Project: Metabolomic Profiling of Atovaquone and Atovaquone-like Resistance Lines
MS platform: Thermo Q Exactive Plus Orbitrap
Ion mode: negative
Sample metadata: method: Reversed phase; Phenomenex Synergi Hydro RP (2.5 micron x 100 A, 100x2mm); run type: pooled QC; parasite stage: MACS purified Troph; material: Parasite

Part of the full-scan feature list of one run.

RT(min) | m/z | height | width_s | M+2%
12.65 | 127.001 | 5.1e5 | 23 | -
12.65 | 299.006 | 4.4e5 | 18 | -
12.65 | 147.066 | 4.4e5 | 14 | -
12.65 | 244.192 | 3.5e5 | 16 | -
12.65 | 194.095 | 2.6e5 | 18 | -
12.65 | 202.988 | 2.4e5 | 18 | -
12.65 | 155.002 | 2.3e5 | 33 | -
12.65 | 157.051 | 2.1e5 | 17 | -
12.65 | 186.114 | 2.1e5 | 23 | -
12.65 | 171.028 | 1.7e5 | 20 | -
12.65 | 305.023 | 1.2e5 | 17 | -
12.65 | 127.040 | 1.2e5 | 8 | -
12.65 | 178.973 | 1.1e5 | 20 | -
12.66 | 302.099 | 5.6e5 | 6 | -
12.66 | 213.075 | 1.4e5 | 18 | -
12.66 | 183.027 | 1.2e5 | 19 | -
12.68 | 228.124 | 1.2e5 | 12 | -
12.69 | 251.051 | 3.8e5 | 17 | -
12.69 | 327.038 | 2.3e5 | 16 | -
12.69 | 280.132 | 1.5e5 | 14 | -
12.69 | 186.077 | 1.3e5 | 13 | -
12.69 | 174.077 | 9.8e4 | 11 | -
12.70 | 236.023 | 1.9e5 | 8 | -
12.70 | 259.005 | 1.2e5 | 7 | -
12.70 | 175.097 | 1.1e5 | 18 | -
12.70 | 292.096 | 1.1e5 | 10 | -
12.71 | 276.199 | 2.9e5 | 19 | -
12.72 | 197.080 | 4.0e5 | 18 | -
12.72 | 170.052 | 2.1e5 | 21 | -
12.72 | 155.033 | 1.7e5 | 20 | -
12.72 | 189.008 | 1.0e5 | 18 | -
12.74 | 296.184 | 6.3e5 | 17 | -
12.74 | 474.184 | 4.0e5 | 6 | -
12.74 | 210.150 | 3.1e5 | 16 | -
12.74 | 357.276 | 1.6e5 | 23 | -
12.75 | 238.085 | 1.3e5 | 14 | -
12.76 | 112.040 | 1.9e5 | 11 | -
12.76 | 279.083 | 1.1e5 | 17 | -
12.77 | 174.041 | 2.9e5 | 7 | -
12.77 | 131.035 | 2.6e5 | 13 | -
12.77 | 262.129 | 1.5e5 | 18 | -
12.77 | 362.121 | 1.1e5 | 6 | -
12.78 | 227.090 | 3.9e5 | 13 | -
12.78 | 373.307 | 2.8e5 | 20 | -
12.78 | 202.109 | 2.8e5 | 17 | -
12.78 | 218.006 | 2.4e5 | 21 | -
12.78 | 610.271 | 2.1e5 | 7 | -
12.78 | 273.066 | 1.9e5 | 18 | -
12.78 | 199.059 | 1.5e5 | 16 | -
12.78 | 310.169 | 1.3e5 | 16 | -
12.81 | 372.171 | 1.3e5 | 16 | -
12.81 | 365.058 | 1.3e5 | 4 | -
12.82 | 159.066 | 7.2e5 | 12 | -
12.82 | 343.076 | 5.2e5 | 5 | -
12.82 | 150.056 | 4.2e5 | 19 | -
12.82 | 263.077 | 2.4e5 | 7 | -
12.82 | 272.223 | 1.8e5 | 10 | -
12.82 | 290.197 | 1.8e5 | 23 | -
12.82 | 283.055 | 1.8e5 | 5 | -
12.82 | 359.041 | 1.3e5 | 5 | -
12.85 | 161.045 | 3.2e5 | 21 | -
12.85 | 655.109 | 1.1e5 | 5 | -
12.86 | 262.070 | 1.8e5 | 6 | -
12.86 | 257.078 | 1.8e5 | 6 | -
12.86 | 191.020 | 1.3e5 | 6 | -
12.86 | 269.059 | 1.2e5 | 4 | -
12.87 | 649.091 | 2.0e5 | 12 | -
12.88 | 635.121 | 1.0e5 | 12 | -
12.90 | 243.062 | 4.5e5 | 6 | -
12.91 | 306.067 | 6.9e5 | 8 | -
12.91 | 316.060 | 1.5e5 | 11 | -
12.91 | 928.212 | 1.2e5 | 8 | -
12.92 | 917.221 | 7.6e5 | 6 | -
12.94 | 844.360 | 2.1e5 | 10 | -
12.94 | 324.042 | 1.2e5 | 10 | -
12.95 | 417.199 | 4.0e5 | 6 | -
12.95 | 158.082 | 3.4e5 | 7 | -
12.95 | 173.045 | 2.4e5 | 13 | -
12.95 | 630.118 | 1.3e5 | 8 | -
12.95 | 293.114 | 1.2e5 | 6 | -
12.95 | 128.035 | 1.1e5 | 33 | -
12.96 | 281.112 | 1.6e5 | 8 | -
12.98 | 204.124 | 9.7e4 | 2 | -
12.99 | 166.996 | 6.8e5 | 7 | -
12.99 | 227.017 | 1.6e5 | 7 | -
13.00 | 211.023 | 1.0e5 | 6 | -
13.01 | 376.136 | 5.6e5 | 7 | -
13.02 | 275.034 | 1.4e5 | 7 | -
13.03 | 299.029 | 1.0e5 | 7 | -
13.05 | 154.087 | 4.9e5 | 28 | -
13.05 | 286.239 | 3.0e5 | 10 | -
13.05 | 200.056 | 2.8e5 | 7 | -
13.05 | 175.061 | 2.2e5 | 13 | -
13.05 | 360.049 | 1.6e5 | 7 | -
13.05 | 332.110 | 1.1e5 | 7 | -
13.08 | 316.115 | 4.6e5 | 6 | -
13.08 | 229.200 | 4.3e5 | 12 | -
13.08 | 130.051 | 2.2e5 | 10 | -
13.08 | 316.151 | 2.1e5 | 7 | -
13.08 | 387.323 | 1.5e5 | 12 | -
